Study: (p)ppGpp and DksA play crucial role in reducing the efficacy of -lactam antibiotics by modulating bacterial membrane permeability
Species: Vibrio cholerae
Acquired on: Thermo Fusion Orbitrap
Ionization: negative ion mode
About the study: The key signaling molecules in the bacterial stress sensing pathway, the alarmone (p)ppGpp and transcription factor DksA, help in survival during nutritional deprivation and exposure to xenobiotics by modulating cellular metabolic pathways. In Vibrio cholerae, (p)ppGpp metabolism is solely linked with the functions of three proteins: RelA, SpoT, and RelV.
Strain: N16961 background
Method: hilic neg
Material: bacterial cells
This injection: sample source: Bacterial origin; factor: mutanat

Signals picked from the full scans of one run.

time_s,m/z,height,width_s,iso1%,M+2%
1292,100.964,6.9e3,23,-,-
1292,101.981,5.9e3,66,-,-
1292,476.682,5.3e3,20,-,-
1292,470.667,4.8e3,60,-,-
1292,344.931,4.8e3,27,-,-
1294,340.773,6.2e3,137,-,-
1294,398.731,5.7e3,99,-,-
1296,108.021,8.7e3,73,-,-
1296,478.565,5.0e3,14,-,-
1296,598.481,5.0e3,12,-,-
1296,134.944,4.8e3,27,-,-
1297,280.888,9.3e3,76,-,-
1297,159.103,5.1e3,25,-,-
1299,169.877,7.8e3,11,-,-
1299,382.700,7.5e3,76,-,-
1299,466.591,5.4e3,43,-,-
1301,530.565,7.8e3,80,-,-
1301,134.865,5.6e3,133,-,-
1301,124.001,4.9e3,16,-,-
1303,454.635,1.1e4,101,-,-
1303,209.854,5.2e3,28,-,-
1303,243.006,4.9e3,48,-,-
1303,370.991,4.8e3,32,-,-
1304,570.584,8.3e3,98,-,-
1304,344.849,5.0e3,9,-,-
1306,376.684,5.4e3,74,-,-
1306,278.862,5.3e3,28,-,-
1306,402.750,4.9e3,37,-,-
1306,232.925,4.9e3,23,-,-
1308,524.549,6.4e3,18,-,-
1308,542.545,6.2e3,50,-,-
1308,532.563,6.0e3,67,-,-
1310,548.537,7.7e3,66,-,-
1310,332.773,6.0e3,51,-,-
1312,474.604,9.5e3,83,-,-
1312,354.820,6.3e3,74,-,-
1312,157.052,5.6e3,14,-,-
1315,118.931,4.1e4,30,-,-
1315,74.962,6.6e3,138,-,-
1315,394.737,5.8e3,122,-,-
1315,202.960,5.3e3,55,-,-
1315,442.908,4.8e3,23,-,-
1315,356.818,4.8e3,20,-,-
1317,142.051,5.3e3,66,-,-
1317,736.392,4.8e3,12,-,-
1319,157.123,4.5e4,83,-,-
1319,606.495,8.7e3,59,-,-
1319,658.467,6.2e3,90,-,-
1319,554.610,6.2e3,25,-,-
1324,201.802,1.1e4,46,-,-
1324,306.853,5.0e3,87,-,-
1324,134.866,4.7e3,14,-,-
1328,416.848,5.7e3,66,-,-
1328,206.879,5.1e3,78,-,-
1329,206.163,5.5e3,30,-,-
1335,199.805,4.4e4,67,-,-
1335,132.954,6.0e3,18,-,-
1335,352.794,5.2e3,14,-,-
1335,682.425,5.0e3,67,-,-
1335,178.843,4.8e3,44,-,-
1336,538.526,9.6e3,60,-,-
1336,664.455,6.2e3,25,-,-
1336,748.342,4.9e3,37,-,-
1338,466.592,5.1e3,14,-,-
1338,610.461,4.9e3,53,-,-
1338,330.833,4.8e3,34,-,-
1340,540.523,7.5e3,18,-,-
1340,450.617,6.2e3,46,-,-
1342,770.334,5.3e3,37,-,-
1343,374.986,5.5e3,25,-,-
1345,604.498,1.1e4,82,-,-
1345,538.525,1.0e4,20,-,-
1345,698.399,5.9e3,78,-,-
1345,416.848,5.0e3,27,-,-
1351,746.346,5.0e3,21,-,-
1352,470.580,4.8e3,30,-,-
1358,340.729,5.0e3,12,-,-
1358,968.141,5.0e3,21,-,-
1359,414.851,5.2e3,43,-,-
1365,760.322,4.9e3,7,-,-
1367,134.944,5.0e3,16,-,-
1368,255.822,5.0e3,16,-,-
